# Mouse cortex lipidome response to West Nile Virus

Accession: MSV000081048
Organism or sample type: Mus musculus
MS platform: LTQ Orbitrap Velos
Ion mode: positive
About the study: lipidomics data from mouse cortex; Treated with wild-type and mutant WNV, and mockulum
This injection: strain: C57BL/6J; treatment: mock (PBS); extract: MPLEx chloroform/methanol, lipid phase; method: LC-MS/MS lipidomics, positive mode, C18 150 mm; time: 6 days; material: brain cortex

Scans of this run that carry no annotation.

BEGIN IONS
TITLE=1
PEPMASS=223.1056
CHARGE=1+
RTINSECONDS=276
92.0003 16
113.0920 8
133.1494 10
139.1043 22
146.1494 8
147.0920 6
161.0986 12
163.1964 26
164.9533 4
168.1046 12
177.0213 38
178.8783 4
181.9139 4
195.1152 48
198.2042 3
205.1746 100
205.8434 4
207.1005 7
END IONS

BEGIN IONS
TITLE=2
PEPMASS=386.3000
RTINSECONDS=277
113.8751 6
138.1273 100
175.8126 6
194.1149 25
251.1498 6
259.0370 6
266.1795 5
269.8153 5
337.4197 6
348.2146 11
350.2292 96
368.2464 9
368.3384 8
END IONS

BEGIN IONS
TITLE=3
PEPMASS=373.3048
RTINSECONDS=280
158.0447 6
172.1347 6
187.1012 8
210.0117 11
224.1268 6
228.1754 15
229.8932 4
233.0817 12
244.9953 5
255.1209 4
292.1414 18
308.1464 5
310.0628 35
328.1562 100
341.1008 5
355.2130 38
356.2390 18
356.9891 24
END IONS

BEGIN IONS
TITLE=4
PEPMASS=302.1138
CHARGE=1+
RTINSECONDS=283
149.9347 52
159.0807 89
210.7760 67
221.1083 100
END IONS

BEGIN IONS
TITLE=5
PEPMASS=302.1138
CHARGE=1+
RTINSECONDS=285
154.9473 6
178.1082 6
191.0195 8
198.7767 11
202.1043 13
220.1039 10
221.0905 12
230.2704 12
239.0113 21
249.1430 12
257.1531 41
266.1905 13
267.1938 8
270.1610 17
283.2342 21
284.3430 100
285.2139 70
285.9097 10
END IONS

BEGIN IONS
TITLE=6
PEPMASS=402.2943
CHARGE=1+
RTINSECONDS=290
146.0923 8
169.0565 7
185.1204 8
253.2086 7
274.2370 10
292.2216 15
297.3193 13
308.2486 9
310.2735 15
321.2453 10
339.1798 100
344.2396 21
356.2718 8
357.1549 97
365.2941 10
366.3239 14
384.2315 79
385.2645 27
END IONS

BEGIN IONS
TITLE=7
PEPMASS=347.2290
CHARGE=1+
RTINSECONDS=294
159.0968 10
194.0109 6
207.0881 9
211.1487 9
213.2466 10
260.0485 10
262.0546 8
266.0852 14
287.1418 16
287.9815 7
293.2123 17
299.2599 7
302.3445 9
304.0813 31
311.1731 75
315.2259 15
329.1131 100
330.1823 32
END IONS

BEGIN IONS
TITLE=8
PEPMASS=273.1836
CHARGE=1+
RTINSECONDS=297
133.9146 6
147.1559 8
157.1654 19
158.9499 9
163.1342 14
173.1163 5
175.1512 26
183.0750 4
187.0684 11
195.1926 12
199.0408 33
226.2459 5
227.1913 40
231.1279 7
245.0687 32
248.9910 11
255.1819 100
256.2567 6
END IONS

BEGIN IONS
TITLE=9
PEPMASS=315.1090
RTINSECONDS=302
128.1017 47
129.0540 22
171.1609 9
186.1067 24
187.1201 31
216.0585 33
231.0762 8
239.1466 28
241.2362 15
255.2005 8
267.1781 8
270.1475 29
271.2279 11
280.0180 18
283.1281 43
287.1871 19
297.0429 100
298.0783 28
END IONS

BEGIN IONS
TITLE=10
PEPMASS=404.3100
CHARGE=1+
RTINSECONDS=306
95.0855 4
157.1335 5
158.1170 5
206.0722 16
218.0726 7
233.0833 34
241.1938 4
247.0990 50
248.0831 7
259.2046 8
276.2315 4
277.2160 5
321.1355 15
369.1719 13
386.1985 100
386.2817 7
387.1853 5
387.2356 6
END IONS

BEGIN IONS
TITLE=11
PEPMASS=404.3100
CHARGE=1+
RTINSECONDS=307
157.0898 2
172.1225 3
185.0439 51
199.1575 4
227.9969 15
233.0353 5
241.0577 3
247.0129 40
259.1800 4
276.1644 77
294.1491 29
321.1219 2
323.2481 8
341.1906 38
346.3377 3
359.0638 45
386.1471 100
387.2220 11
END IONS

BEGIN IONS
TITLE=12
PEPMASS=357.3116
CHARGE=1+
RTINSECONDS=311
113.1309 7
169.1690 7
172.2150 9
227.1910 7
242.1869 5
245.1579 6
269.0016 7
272.0766 7
275.1830 7
276.2971 10
294.2924 55
305.0880 6
312.0487 22
321.2744 8
323.1405 5
325.2885 28
339.2150 69
340.2480 100
END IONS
